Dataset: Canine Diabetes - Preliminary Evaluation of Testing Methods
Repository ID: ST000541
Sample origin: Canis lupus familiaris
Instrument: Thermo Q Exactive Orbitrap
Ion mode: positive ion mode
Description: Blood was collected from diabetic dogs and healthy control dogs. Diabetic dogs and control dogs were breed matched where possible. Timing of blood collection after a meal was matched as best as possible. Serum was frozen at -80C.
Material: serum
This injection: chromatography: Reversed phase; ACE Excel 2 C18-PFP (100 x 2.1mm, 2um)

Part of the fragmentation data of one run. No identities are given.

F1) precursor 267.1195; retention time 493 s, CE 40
267.119 100,
224.660 49,
127.541 46,
98.617 51,
95.387 43,
82.578 42,
76.982 47,
62.599 43,
50.723 57

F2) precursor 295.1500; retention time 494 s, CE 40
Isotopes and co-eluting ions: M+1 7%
249.084 9,
248.080 40,
230.070 12,
222.100 8,
204.091 11,
162.041 100,
160.063 6,
134.012 32,
116.002 37,
97.991 22,
97.872 6,
88.022 91,
56.965 25

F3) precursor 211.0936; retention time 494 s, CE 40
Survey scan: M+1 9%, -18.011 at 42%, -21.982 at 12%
127.014 21,
91.955 19,
88.953 100,
70.065 95

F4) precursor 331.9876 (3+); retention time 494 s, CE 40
932.246 21,
847.033 18,
224.647 18,
214.960 16,
175.759 19,
140.143 100,
126.392 16,
79.628 17,
73.943 15

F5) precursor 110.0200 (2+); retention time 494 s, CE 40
131.974 20,
113.963 29,
98.512 4,
97.009 3,
96.009 25,
90.948 3,
88.023 3,
88.004 3,
87.506 6,
87.004 100,
77.999 4,
76.515 4,
72.937 4,
56.965 3

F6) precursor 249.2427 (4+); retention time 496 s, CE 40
945.006 15,
464.418 20,
358.847 16,
351.298 16,
286.062 11,
274.293 12,
255.724 11,
147.881 11,
140.143 100,
131.956 10,
123.545 10,
84.121 10,
72.211 10,
71.266 10

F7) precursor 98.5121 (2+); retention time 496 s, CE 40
192.964 5,
190.834 5,
131.974 26,
116.995 5,
113.964 45,
96.009 26,
88.023 9,
87.004 100,
76.515 31,
72.044 7,
71.049 10,
67.510 22,
57.045 22,
56.965 76

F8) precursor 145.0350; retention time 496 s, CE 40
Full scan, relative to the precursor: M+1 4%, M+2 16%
145.036 4,
122.019 100,
121.966 26,
120.981 1,
102.970 4,
99.004 4,
97.008 30,
90.020 3,
84.960 19,
81.014 3,
78.997 6,
62.929 17,
60.987 3,
56.965 4

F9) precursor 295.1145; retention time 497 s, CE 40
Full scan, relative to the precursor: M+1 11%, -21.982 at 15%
295.117 100,
278.726 18,
199.818 21,
92.077 27

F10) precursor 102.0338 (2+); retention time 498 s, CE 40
97.029 5,
88.023 35,
85.521 7,
79.018 24,
76.515 48,
74.975 1,
70.013 1,
67.510 46,
61.040 4,
60.045 9,
59.061 3,
58.505 8,
56.965 100

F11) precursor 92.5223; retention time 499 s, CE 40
86.022 15,
82.853 15,
78.512 100,
69.506 36,
60.958 100,
57.505 14,
51.422 14

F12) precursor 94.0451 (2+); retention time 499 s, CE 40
118.035 4,
100.024 5,
82.537 5,
81.033 3,
80.535 6,
80.034 39,
77.008 2,
72.028 8,
71.530 13,
71.029 100,
68.526 13,
62.024 3,
59.521 20,
50.516 3

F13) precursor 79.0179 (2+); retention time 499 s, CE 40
128.038 7,
85.520 9,
76.515 56,
67.510 29,
61.040 8,
60.045 14,
56.965 100,
54.570 6,
52.898 6,
50.165 7

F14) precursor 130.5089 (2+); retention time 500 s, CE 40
113.963 18,
99.512 5,
98.512 12,
97.028 5,
97.010 26,
96.009 27,
88.023 7,
88.004 14,
87.505 5,
87.004 100,
85.520 10,
77.999 5,
76.515 9,
56.965 5

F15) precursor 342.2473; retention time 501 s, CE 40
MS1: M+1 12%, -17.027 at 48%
163.128 45,
133.085 51,
117.146 38,
89.060 90,
59.065 54,
59.049 100

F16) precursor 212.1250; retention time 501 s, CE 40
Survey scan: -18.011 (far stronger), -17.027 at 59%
194.117 15,
156.879 13,
130.011 14,
124.974 17,
88.953 100,
84.960 18,
68.986 12

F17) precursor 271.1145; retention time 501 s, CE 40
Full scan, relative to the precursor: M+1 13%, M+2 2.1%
271.115 100,
261.034 27,
197.079 31,
170.915 25,
110.872 23,
84.960 53,
70.914 25,
69.026 24,
61.928 24

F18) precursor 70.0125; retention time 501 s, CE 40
56.965 100

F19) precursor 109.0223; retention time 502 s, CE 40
96.009 26,
95.012 3,
90.948 3,
87.004 100,
86.006 14,
77.999 5,
74.998 2,
72.937 5

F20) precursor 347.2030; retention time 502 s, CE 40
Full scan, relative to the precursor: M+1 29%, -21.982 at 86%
347.204 100,
271.851 12,
71.310 12,
69.673 11

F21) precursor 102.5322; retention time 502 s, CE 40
97.028 5,
88.023 33,
79.018 24,
77.017 2,
70.013 2,
61.040 4,
60.045 2,
56.965 100

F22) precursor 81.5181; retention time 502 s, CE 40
66.012 4,
56.965 100,
54.034 4

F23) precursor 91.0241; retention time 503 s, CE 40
88.023 22,
79.018 4,
60.008 3,
56.965 100

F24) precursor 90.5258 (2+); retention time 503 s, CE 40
177.909 3,
155.198 4,
100.172 3,
96.466 3,
94.142 4,
88.023 7,
79.839 3,
76.515 42,
67.510 36,
56.965 100,
56.037 3

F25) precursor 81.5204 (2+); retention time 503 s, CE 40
111.618 8,
97.095 7,
86.352 7,
79.187 6,
76.515 35,
76.396 6,
75.662 6,
67.510 26,
56.965 100

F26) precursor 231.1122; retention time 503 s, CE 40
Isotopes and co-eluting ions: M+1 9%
158.096 100,
124.365 57,
110.519 57,
64.359 59,
57.805 56

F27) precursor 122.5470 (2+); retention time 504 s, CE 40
99.531 4,
97.028 7,
90.526 5,
88.525 4,
88.023 100,
85.521 4,
79.520 3,
79.018 93,
76.515 42,
74.975 2,
70.013 8,
67.510 48,
58.505 12,
56.965 95

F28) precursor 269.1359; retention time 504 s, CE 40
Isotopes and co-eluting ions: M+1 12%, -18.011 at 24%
269.136 100,
257.782 61,
56.955 49,
50.917 47

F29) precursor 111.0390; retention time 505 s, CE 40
108.958 4,
97.009 18,
96.009 20,
90.947 3,
88.024 12,
88.004 9,
87.004 100,
86.018 3,
79.018 4,
77.999 3,
77.013 4,
72.937 9,
60.045 4,
56.965 25

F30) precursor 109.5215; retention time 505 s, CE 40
96.009 25,
95.012 1,
90.948 4,
87.004 100,
86.006 4,
77.999 5,
74.998 1,
72.937 6,
67.054 2

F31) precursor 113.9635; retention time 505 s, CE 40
108.958 2,
100.024 4,
91.058 6,
91.001 4,
90.948 5,
89.040 1,
80.034 53,
72.937 7,
71.029 100,
68.050 1,
67.054 1,
62.024 2,
60.958 1

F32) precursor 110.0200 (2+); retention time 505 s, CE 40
131.974 20,
113.963 30,
98.512 4,
97.010 4,
96.009 29,
90.948 4,
88.004 4,
87.506 5,
87.004 100,
85.520 4,
77.999 5,
72.937 6,
67.054 4,
56.965 4

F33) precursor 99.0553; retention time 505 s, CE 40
88.023 11,
87.004 66,
69.063 10,
56.965 100,
54.005 10,
50.065 10

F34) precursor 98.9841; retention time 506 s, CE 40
98.984 100,
96.010 8,
87.004 36,
86.913 7,
79.018 11,
56.965 52,
56.892 6

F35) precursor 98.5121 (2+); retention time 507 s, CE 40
131.974 36,
113.963 62,
108.958 14,
96.009 10,
88.023 15,
87.004 100,
76.515 15,
72.937 23,
72.044 11,
70.065 8,
67.510 23,
57.070 8,
57.045 32,
56.965 95

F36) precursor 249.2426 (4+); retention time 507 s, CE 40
516.353 15,
328.182 13,
203.939 20,
170.084 15,
155.110 13,
153.855 12,
140.143 100,
92.083 14

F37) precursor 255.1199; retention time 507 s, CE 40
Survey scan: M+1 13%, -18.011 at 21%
187.211 97,
84.959 100,
75.735 76,
68.908 86,
67.311 89,
50.393 92

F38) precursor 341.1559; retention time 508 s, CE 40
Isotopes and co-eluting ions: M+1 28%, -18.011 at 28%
341.155 100,
158.966 69,
158.128 74,
62.051 79,
51.897 67

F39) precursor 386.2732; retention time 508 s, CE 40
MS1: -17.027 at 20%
323.019 55,
193.787 39,
167.180 39,
122.005 37,
114.973 43,
100.972 46,
89.060 100,
59.049 76,
57.073 37

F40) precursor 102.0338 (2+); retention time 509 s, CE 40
97.029 6,
88.023 40,
85.521 11,
79.018 26,
77.017 1,
76.515 50,
70.013 2,
67.510 41,
61.040 5,
60.045 11,
58.505 8,
56.965 100

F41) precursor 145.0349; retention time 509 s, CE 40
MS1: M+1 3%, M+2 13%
122.019 100,
121.966 30,
109.101 9,
102.970 5,
99.003 5,
97.008 29,
90.020 1,
84.960 16,
78.997 7,
69.070 3,
67.055 4,
62.929 21,
60.987 3,
56.965 5

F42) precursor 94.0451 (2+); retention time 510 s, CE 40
118.035 4,
100.024 5,
89.040 2,
82.537 7,
81.033 3,
80.535 7,
80.034 54,
72.028 7,
71.530 14,
71.029 100,
68.527 16,
60.022 2,
59.521 19,
50.516 3

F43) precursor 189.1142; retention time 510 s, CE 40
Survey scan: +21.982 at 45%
174.091 100,
167.055 7,
148.978 6,
88.952 10

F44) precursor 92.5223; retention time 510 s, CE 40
78.512 22,
69.507 59,
65.058 16,
60.958 100,
56.200 14,
54.625 13

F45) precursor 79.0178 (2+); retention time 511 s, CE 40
111.392 10,
92.077 14,
76.515 69,
74.449 11,
67.510 43,
61.040 11,
60.163 9,
60.045 24,
59.830 9,
56.965 100,
52.019 10

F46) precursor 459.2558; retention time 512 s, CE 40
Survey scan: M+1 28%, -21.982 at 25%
459.255 100,
432.855 7,
119.066 7,
92.082 9

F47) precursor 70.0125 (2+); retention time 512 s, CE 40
98.812 100,
79.623 81,
78.392 81,
74.181 89,
56.968 77

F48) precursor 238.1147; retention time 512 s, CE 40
220.764 77,
203.316 98,
191.969 85,
169.647 84,
143.255 74,
143.195 81,
140.654 73,
97.306 100,
89.129 73,
88.737 83,
65.865 78,
54.407 65,
51.073 73,
50.096 69

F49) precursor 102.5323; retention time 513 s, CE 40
97.028 3,
88.023 32,
79.018 25,
70.012 2,
61.040 5,
60.045 2,
56.965 100

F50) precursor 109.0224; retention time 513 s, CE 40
96.009 25,
95.012 2,
90.948 4,
87.004 100,
86.007 10,
77.999 4,
74.998 3,
72.937 6,
67.054 3

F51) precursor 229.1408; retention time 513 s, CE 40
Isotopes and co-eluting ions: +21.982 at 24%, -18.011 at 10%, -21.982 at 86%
229.142 100,
206.078 35,
181.073 26,
149.867 28,
55.935 28

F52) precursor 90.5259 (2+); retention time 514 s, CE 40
157.975 3,
156.846 4,
88.023 5,
85.521 6,
84.855 3,
81.425 3,
79.018 4,
76.515 40,
67.510 44,
56.965 100

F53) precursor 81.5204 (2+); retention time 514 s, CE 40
158.670 10,
149.988 10,
127.678 11,
78.326 10,
76.515 49,
67.510 66,
59.522 14,
58.486 11,
56.965 100,
52.712 11

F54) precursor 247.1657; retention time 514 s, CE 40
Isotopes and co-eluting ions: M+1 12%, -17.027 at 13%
146.959 8,
143.119 7,
135.122 8,
124.087 100,
112.093 7

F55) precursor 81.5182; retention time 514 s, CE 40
79.018 4,
71.029 5,
56.965 100,
54.034 4

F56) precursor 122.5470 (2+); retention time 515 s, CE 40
99.531 4,
97.029 8,
90.526 4,
88.525 4,
88.023 100,
85.521 6,
79.520 3,
79.018 83,
76.515 42,
74.975 1,
70.013 8,
67.510 41,
58.505 10,
56.965 88

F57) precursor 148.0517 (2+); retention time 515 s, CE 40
267.703 16,
184.028 31,
179.023 19,
161.012 81,
142.026 25,
130.967 18,
125.961 37,
124.015 100,
123.964 86,
107.951 16,
97.008 24,
88.953 18,
64.928 32,
56.965 31

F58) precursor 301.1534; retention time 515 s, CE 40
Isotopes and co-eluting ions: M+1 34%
301.156 100,
170.842 19,
108.045 97,
92.049 33

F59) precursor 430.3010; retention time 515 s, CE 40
424.754 27,
400.762 25,
349.310 22,
291.938 23,
189.859 24,
129.991 24,
89.060 100

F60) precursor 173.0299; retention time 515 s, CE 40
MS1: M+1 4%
150.014 62,
149.940 13,
148.977 39,
146.061 5,
130.967 11,
125.961 21,
122.019 100,
107.951 21,
99.003 41,
97.008 13,
90.948 3,
90.903 20,
89.940 6,
71.929 22

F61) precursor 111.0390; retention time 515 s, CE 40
101.888 3,
97.010 17,
96.009 30,
90.948 5,
88.023 14,
88.004 16,
87.004 100,
86.018 5,
85.086 2,
77.013 4,
72.950 2,
72.937 6,
60.045 3,
56.965 26

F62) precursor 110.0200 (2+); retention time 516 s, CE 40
131.974 19,
113.963 27,
98.512 5,
97.010 4,
96.009 26,
88.023 3,
88.004 3,
87.506 5,
87.004 100,
86.506 3,
77.999 5,
76.515 5,
72.937 5,
56.965 3

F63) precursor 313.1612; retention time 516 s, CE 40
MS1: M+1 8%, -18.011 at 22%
313.161 100,
266.910 14,
255.123 12,
192.911 13,
181.084 22,
107.061 12,
84.960 31,
52.054 12

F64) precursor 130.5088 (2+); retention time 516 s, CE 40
115.964 4,
113.963 17,
99.512 5,
98.512 10,
97.028 4,
97.010 27,
96.009 27,
88.023 7,
88.004 11,
87.506 5,
87.004 100,
85.521 10,
76.515 9,
56.965 6

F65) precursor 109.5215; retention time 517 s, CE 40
96.009 29,
95.012 2,
90.947 4,
87.004 100,
86.006 4,
77.999 4,
72.937 6

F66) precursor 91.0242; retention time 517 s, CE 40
88.023 7,
85.520 7,
79.541 4,
76.515 51,
68.516 3,
67.510 44,
56.965 100,
56.399 3,
50.999 4

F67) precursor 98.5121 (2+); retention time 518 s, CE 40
131.974 31,
113.964 44,
96.009 16,
88.023 11,
87.004 100,
81.624 7,
76.515 37,
72.937 12,
67.510 10,
63.651 7,
57.045 39,
56.965 90,
55.074 7

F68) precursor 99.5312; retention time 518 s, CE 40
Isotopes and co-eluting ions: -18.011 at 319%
90.879 19,
87.863 21,
87.004 27,
72.045 26,
56.965 100

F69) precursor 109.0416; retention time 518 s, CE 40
96.009 23,
95.012 2,
90.948 3,
87.004 100,
86.007 8,
77.999 5,
74.998 2,
72.937 5

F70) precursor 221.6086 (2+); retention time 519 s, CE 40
434.187 24,
394.631 23,
210.101 100,
201.096 77,
192.090 37,
187.736 23,
174.985 24,
163.744 22,
126.460 24,
114.406 21,
103.833 21,
92.082 22,
69.714 21,
56.965 39

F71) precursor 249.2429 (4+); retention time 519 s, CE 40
762.410 18,
693.074 16,
600.912 16,
549.806 15,
484.944 16,
203.938 23,
140.143 100,
123.117 14,
122.537 15,
84.960 21

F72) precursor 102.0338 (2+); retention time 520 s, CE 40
97.029 4,
88.023 32,
85.521 5,
79.018 25,
76.515 46,
67.510 47,
61.047 1,
61.040 4,
60.045 9,
59.061 1,
58.505 7,
56.965 100

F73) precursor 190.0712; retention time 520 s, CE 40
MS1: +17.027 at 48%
169.035 100,
167.056 66,
157.818 6,
151.024 12,
148.978 8,
139.982 7,
116.966 9,
105.963 6,
105.075 7,
81.091 5

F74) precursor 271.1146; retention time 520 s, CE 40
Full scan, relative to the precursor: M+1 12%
271.115 100,
201.882 90,
168.832 82,
100.106 78,
95.050 73

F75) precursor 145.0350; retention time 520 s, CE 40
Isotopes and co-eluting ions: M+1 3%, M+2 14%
145.036 3,
123.022 1,
122.019 100,
121.966 30,
102.970 5,
99.003 4,
97.008 27,
90.020 2,
84.960 16,
81.014 3,
78.997 6,
62.929 20,
60.987 3,
56.965 3

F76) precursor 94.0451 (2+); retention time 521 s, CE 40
118.035 3,
100.024 4,
82.537 6,
81.033 4,
80.535 5,
80.034 45,
72.028 7,
71.530 12,
71.029 100,
68.527 14,
62.024 3,
60.022 2,
59.521 22,
50.516 3

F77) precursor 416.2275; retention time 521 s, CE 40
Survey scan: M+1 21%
388.007 68,
366.171 66,
364.370 62,
326.368 60,
255.058 64,
202.107 100,
123.060 65

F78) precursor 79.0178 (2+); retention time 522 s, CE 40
98.116 9,
83.414 9,
76.515 36,
74.041 9,
67.510 14,
66.367 9,
62.449 8,
61.040 9,
60.045 41,
56.965 100,
55.826 8,
51.380 10

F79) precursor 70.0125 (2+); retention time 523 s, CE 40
115.543 83,
115.263 80,
76.515 100,
59.235 78,
52.477 67,
50.808 72

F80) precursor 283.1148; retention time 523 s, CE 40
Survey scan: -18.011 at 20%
160.254 92,
153.181 86,
135.772 83,
119.299 82,
83.522 86,
79.925 89,
60.625 100,
59.681 88,
51.605 80

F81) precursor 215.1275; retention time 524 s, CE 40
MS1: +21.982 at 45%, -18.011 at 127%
109.581 76,
104.414 86,
74.736 100,
72.624 76,
65.943 82

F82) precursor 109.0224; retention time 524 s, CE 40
96.009 25,
95.012 2,
90.948 4,
87.004 100,
86.007 9,
77.999 4,
74.998 2,
72.937 5

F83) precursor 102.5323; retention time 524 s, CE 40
97.029 5,
88.023 34,
79.018 22,
70.012 2,
61.040 4,
60.045 2,
56.965 100

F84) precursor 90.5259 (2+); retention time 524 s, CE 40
135.440 4,
133.800 4,
110.623 4,
88.023 11,
85.521 5,
79.018 5,
76.515 50,
68.380 5,
68.151 5,
67.510 40,
56.965 100

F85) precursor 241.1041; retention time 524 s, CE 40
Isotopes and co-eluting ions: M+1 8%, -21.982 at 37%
224.796 76,
180.724 79,
130.953 73,
98.229 68,
95.683 72,
92.076 100,
63.872 61,
63.869 65

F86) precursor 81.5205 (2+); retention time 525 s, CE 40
162.835 9,
144.876 9,
120.601 9,
85.520 10,
76.515 20,
67.510 18,
62.763 10,
57.491 8,
56.965 100

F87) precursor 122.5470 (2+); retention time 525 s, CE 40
99.531 4,
97.028 7,
90.526 5,
88.525 5,
88.023 100,
85.521 4,
79.520 4,
79.018 98,
76.515 41,
70.013 8,
67.510 49,
61.007 2,
58.505 11,
56.965 94

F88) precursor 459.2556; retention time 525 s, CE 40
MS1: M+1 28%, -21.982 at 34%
459.255 100,
394.988 16,
274.306 17,
208.955 16,
135.068 14,
112.865 15,
70.100 15

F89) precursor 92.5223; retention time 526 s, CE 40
83.384 19,
79.453 20,
78.512 26,
73.305 17,
60.958 100,
58.786 18

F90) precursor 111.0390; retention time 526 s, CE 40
98.007 7,
97.029 6,
97.010 29,
96.010 31,
88.023 16,
88.004 14,
87.004 100,
77.999 4,
77.013 12,
72.937 14,
56.965 26

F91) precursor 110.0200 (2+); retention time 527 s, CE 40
131.974 19,
113.963 29,
98.512 5,
97.010 3,
96.009 29,
90.948 3,
88.004 4,
87.506 5,
87.004 100,
86.007 4,
77.998 3,
76.515 3,
72.937 4,
56.965 3
